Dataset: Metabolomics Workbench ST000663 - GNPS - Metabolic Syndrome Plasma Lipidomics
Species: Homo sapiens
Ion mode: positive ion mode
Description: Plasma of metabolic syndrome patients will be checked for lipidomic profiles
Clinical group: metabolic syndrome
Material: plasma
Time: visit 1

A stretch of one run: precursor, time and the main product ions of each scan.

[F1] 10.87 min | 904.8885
data = [(901.9161,4),(887.8005,12),(631.5623,33),(607.5586,17),(607.1576,4),(605.5448,100),(603.5297,82),(579.5298,2),(577.5156,30),(575.5002,4),(341.3041,2),(339.2886,2),(265.2523,5)]

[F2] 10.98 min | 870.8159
data = [(870.8260,100),(866.9810,4),(853.7372,8),(853.7064,4),(810.5949,19),(810.5099,4),(783.5746,16),(783.5587,5),(782.5788,6),(750.5756,21),(599.5412,4),(597.5132,4),(597.4851,19),(583.5474,60),(582.5469,80),(581.5887,3),(581.5406,64),(580.5803,4),(580.5349,27),(579.5330,62),(577.6727,4),(575.5180,7),(575.4915,15),(573.4858,10),(571.4684,9),(549.4792,6),(369.3459,8),(184.0701,3)]

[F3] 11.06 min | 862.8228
data = [(862.8151,97),(845.7953,14),(844.6783,3),(603.5400,7),(591.5652,10),(589.5522,100),(587.6721,3),(577.5098,14),(575.4983,15),(565.5511,46),(563.5376,71),(561.5272,9),(445.3056,3)]

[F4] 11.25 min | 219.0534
data = [(203.1479,6),(159.0345,15),(159.0156,5),(159.0032,10),(116.9865,12),(98.9763,100),(55.0029,3)]

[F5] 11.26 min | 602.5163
data = [(88.1123,100)]

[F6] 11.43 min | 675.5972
data = [(675.6028,100),(658.4758,11),(612.2723,6),(602.3514,2),(544.4465,6),(524.1318,4),(416.1719,3),(307.2703,3),(184.0810,2),(117.0916,2)]

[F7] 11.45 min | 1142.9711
data = [(1142.9670,16),(1125.9783,2),(1125.9312,7),(445.3658,21),(429.3710,100)]

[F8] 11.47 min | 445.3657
data = [(429.0863,34),(417.3769,100),(385.3385,48),(347.2508,30),(291.1946,56),(289.2855,56),(193.0772,23),(179.1013,33),(175.1121,32),(139.0750,37),(137.0628,19),(107.0854,17),(103.1289,8)]

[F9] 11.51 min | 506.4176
data = [(506.4127,6),(301.1949,8),(116.1425,100),(102.1301,3),(88.1118,34)]

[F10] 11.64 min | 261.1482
data = [(238.0619,6),(220.0578,3),(201.0658,11),(201.0269,14),(200.0596,6),(200.0227,8),(180.9864,13),(178.0055,8),(174.9831,8),(160.0315,5),(159.9981,10),(159.0386,12),(158.9982,23),(141.0410,7),(140.9983,32),(140.9756,2),(139.9979,5),(116.9879,6),(101.0044,6),(99.9806,39),(98.9769,100),(56.9680,6)]

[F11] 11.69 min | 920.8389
data = [(920.8401,75),(649.5917,3),(647.5723,12),(623.5744,100),(621.5613,3),(369.3510,12),(367.3356,3)]

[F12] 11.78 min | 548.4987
data = [(548.4984,61),(546.7740,5),(531.4674,12),(531.4129,40),(531.3907,22),(531.3636,6),(531.3099,4),(507.2629,4),(489.2293,7),(488.2675,5),(475.4131,100),(468.3856,20),(451.3721,5),(451.3504,7),(428.1712,4),(419.3510,81),(377.1388,4),(345.2133,3),(273.1921,4),(205.1176,8),(167.0683,25),(163.1081,6),(149.0587,40),(133.0882,8),(107.0497,19),(102.1276,9),(88.1153,6),(57.0748,4)]

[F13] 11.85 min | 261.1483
data = [(216.0867,11),(201.0602,8),(200.9951,11),(200.9351,11),(169.1032,5),(160.0352,22),(160.0102,5),(159.9992,13),(159.9941,5),(159.9870,12),(159.0445,17),(159.0358,21),(158.9960,25),(141.0043,30),(140.9802,7),(140.9614,4),(140.0063,4),(139.9969,4),(102.1330,4),(99.9773,28),(98.9743,100)]

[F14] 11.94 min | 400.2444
data = [(340.1549,6),(339.9852,4),(339.9718,17),(339.9050,6),(297.9440,14),(279.9291,3),(273.1157,3),(270.9138,3),(257.9729,9),(256.9550,10),(253.9605,11),(235.9242,2),(220.9377,5),(220.9140,7),(209.0476,5),(88.1127,100),(74.0965,2)]

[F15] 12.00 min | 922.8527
data = [(922.8560,85),(905.8265,3),(905.7581,3),(651.6024,7),(649.5908,39),(625.5206,3),(623.5738,100),(601.5164,5),(577.5105,3),(532.4359,3),(515.4097,3),(473.4294,2),(369.3510,11),(367.3389,4)]

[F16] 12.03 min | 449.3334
data = [(431.8872,7),(431.1902,3),(414.9376,2),(407.2473,3),(392.9830,7),(389.1093,6),(389.0217,5),(388.9742,2),(371.2483,3),(369.2997,2),(347.0030,2),(345.0209,8),(328.9692,2),(323.0319,2),(308.9968,3),(302.8969,3),(284.8769,5),(256.8752,3),(210.9654,4),(208.8833,5),(103.1348,2),(102.1318,3),(59.0632,100)]

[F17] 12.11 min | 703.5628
data = [(703.5623,100),(701.3752,1),(701.3134,2),(686.5540,2),(685.5538,16),(632.4735,5),(617.4463,1),(615.4691,18),(614.4667,2),(614.4431,1),(603.4819,1),(599.4417,1),(585.4698,3),(563.4469,4),(551.4413,1),(533.4131,1),(429.0677,1),(408.3271,1),(372.0806,1),(355.0688,1),(342.0294,1),(335.2195,3),(319.2303,2),(317.2109,3),(281.0550,1),(247.1371,1),(247.1239,1),(184.0729,6)]

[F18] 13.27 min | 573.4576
data = [(573.4653,100),(513.1916,6),(513.1603,4),(453.1987,3),(453.1811,6),(415.2722,11),(413.2629,1),(253.9833,2),(182.1896,4),(88.1110,6),(59.0627,27)]

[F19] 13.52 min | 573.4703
data = [(555.2289,11),(538.3670,16),(538.3139,13),(538.1852,22),(529.2435,16),(513.2411,42),(513.2101,8),(513.1864,32),(513.1371,16),(513.0800,26),(491.2367,5),(487.1355,23),(467.2034,35),(453.2281,10),(453.1815,35),(437.2002,24),(434.9264,19),(415.2860,36),(415.2679,24),(413.2666,66),(383.8962,14),(269.9888,11),(253.9784,33),(183.1918,31),(182.1907,36),(104.9998,10),(88.1127,26),(59.0622,100)]

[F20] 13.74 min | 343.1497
data = [(343.1465,27),(283.0497,13),(282.9771,51),(282.9393,10),(261.1096,16),(240.2385,12),(240.2269,15),(238.9729,27),(196.9248,22),(181.0104,3),(163.0746,100),(105.0343,49),(88.1125,6),(80.9479,24)]

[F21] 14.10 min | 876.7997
data = [(876.7943,100),(772.5598,10),(603.5518,4),(603.5268,25),(577.5488,2),(577.5180,94)]

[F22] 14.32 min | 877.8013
data = [(877.8015,100),(860.7839,1),(817.5491,2),(604.5359,31),(603.5361,15),(580.5160,2),(578.5214,50),(577.5170,29),(576.5089,3),(265.2617,2)]

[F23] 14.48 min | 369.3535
data = [(369.3504,100),(352.1977,1),(334.2839,2),(327.0779,3),(311.1246,4),(266.9780,60),(243.2109,3),(221.0023,2),(215.1801,2),(203.1791,2),(201.1650,2),(192.9591,6),(189.1620,1),(182.9652,6),(175.1485,3),(173.1319,1),(164.9531,15),(161.1309,9),(149.1336,2),(147.1159,6),(135.1173,4),(133.0996,2),(123.1163,2),(121.1030,2),(119.0845,2),(109.1026,3),(95.0868,2),(88.1129,2)]

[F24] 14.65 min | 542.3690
data = [(542.3740,86),(525.3970,25),(525.3434,34),(507.3372,100),(495.2985,13),(271.0530,6),(253.0392,26),(243.0159,15),(241.0026,8),(235.0319,9),(225.0051,30),(222.9894,7),(206.9901,3),(196.9780,6),(133.0839,6),(89.0627,4),(88.1128,4)]

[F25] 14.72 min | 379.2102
data = [(379.2068,7),(318.9494,12),(300.8860,6),(276.9840,8),(275.0086,6),(274.9648,11),(274.8741,8),(258.9734,5),(258.9583,34),(256.9957,12),(256.9664,34),(232.9646,23),(214.9516,100),(172.9415,7),(149.0229,40),(102.1304,3),(98.9752,9),(80.9474,6)]

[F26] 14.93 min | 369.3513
data = [(369.3507,100),(352.1958,2),(334.2771,2),(327.0791,5),(324.3204,3),(311.1263,6),(309.0556,2),(266.9781,79),(249.0339,2),(243.2091,3),(217.1885,2),(215.1789,2),(203.1770,2),(192.9602,6),(182.9646,7),(178.9580,3),(175.1475,2),(164.9532,19),(161.1321,7),(149.1316,2),(147.1162,5),(135.1168,4),(133.1035,3),(95.0854,2),(88.1135,4),(81.0731,2)]

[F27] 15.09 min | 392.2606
data = [(280.1628,5),(279.1601,3),(271.9395,3),(168.0367,6),(167.0338,12),(150.0266,51),(149.0233,100),(121.0289,2),(113.1326,2),(71.0874,3),(57.0728,2)]

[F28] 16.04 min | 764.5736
data = [(764.5670,100),(579.5325,17),(184.0720,1),(102.1283,12),(88.1131,1)]

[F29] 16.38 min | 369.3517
data = [(369.3499,62),(334.2777,3),(327.0763,3),(311.1223,6),(309.0275,3),(266.9786,100),(221.0093,3),(215.1747,3),(192.9598,12),(182.9648,10),(175.1483,3),(164.9540,25),(161.1325,5),(147.1165,4),(135.1183,3),(95.0870,3)]

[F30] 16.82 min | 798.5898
data = [(798.5848,11),(408.3097,2),(391.2832,100),(279.1591,10),(261.1487,4),(167.0335,7),(149.0232,22),(113.1329,3)]

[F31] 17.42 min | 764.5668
data = [(764.5732,100),(579.5352,19),(102.1276,14)]

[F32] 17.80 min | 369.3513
data = [(369.3497,7),(266.9783,100),(221.0071,3),(192.9590,9),(182.9653,9),(164.9543,26)]

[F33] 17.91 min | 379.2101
data = [(379.2098,66),(360.8943,41),(360.8437,37),(318.9698,32),(318.9217,48),(318.8812,51),(318.8362,25),(316.8258,25),(300.9376,25),(282.9432,24),(277.0053,18),(276.8773,59),(272.9111,29),(262.8964,58),(258.9730,17),(258.9571,46),(258.8605,43),(256.9968,31),(256.9634,60),(256.8752,46),(232.9588,27),(214.9630,16),(214.9540,60),(212.9782,21),(172.9409,35),(159.0667,13),(149.0233,100),(142.9266,13)]

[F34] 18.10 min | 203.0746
data = [(203.0782,17),(187.1211,4),(186.0531,3),(185.1293,5),(185.0020,3),(179.0741,3),(168.1110,2),(162.0116,2),(161.9828,2),(161.0634,25),(161.0321,10),(160.9382,4),(151.0793,2),(143.9963,5),(143.0552,30),(143.0391,6),(143.0213,19),(142.9318,4),(142.0303,5),(125.0264,2),(119.0205,20),(111.0081,3),(111.0026,7),(102.0086,6),(101.9742,6),(101.0095,100),(100.0326,4),(82.9987,70)]

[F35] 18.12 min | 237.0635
data = [(219.1300,2),(219.0885,3),(219.0515,12),(219.0185,6),(195.0362,17),(177.0443,5),(177.0058,10),(176.9125,3),(175.0630,2),(159.0325,21),(158.9961,54),(136.9211,3),(134.9765,2),(116.9863,8),(116.9675,16),(98.9762,100),(88.9376,2),(71.9536,2),(56.9674,2),(54.9886,4)]

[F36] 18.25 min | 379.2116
data = [(337.0092,3),(319.1503,4),(319.0098,5),(318.9991,7),(318.9913,5),(316.9097,8),(276.9904,6),(276.9707,3),(275.0085,13),(274.9766,17),(258.9728,7),(258.9600,9),(256.9936,9),(256.9650,37),(232.9638,18),(216.9738,3),(214.9530,100),(196.9432,4),(172.9436,12),(170.9095,2),(154.9365,3),(154.9312,3),(149.0223,3)]

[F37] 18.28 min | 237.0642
data = [(219.0535,9),(219.0178,6),(195.0356,7),(177.0424,7),(177.0063,15),(159.0317,20),(158.9954,49),(154.9745,2),(134.9809,3),(116.9851,6),(116.9682,13),(98.9761,100),(54.9894,4)]

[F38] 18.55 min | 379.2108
data = [(379.2143,4),(337.0150,3),(336.9715,4),(300.9937,2),(293.0236,3),(290.9601,2),(276.9721,7),(276.9527,6),(275.9702,2),(275.0129,12),(274.9743,12),(274.9281,2),(258.9653,17),(258.9426,10),(257.9693,3),(256.9985,10),(256.9653,27),(256.8780,3),(232.9633,26),(230.9018,2),(214.9538,100),(198.9584,3),(196.9436,4),(172.9427,11),(154.9327,7),(149.0241,8),(98.9755,4)]
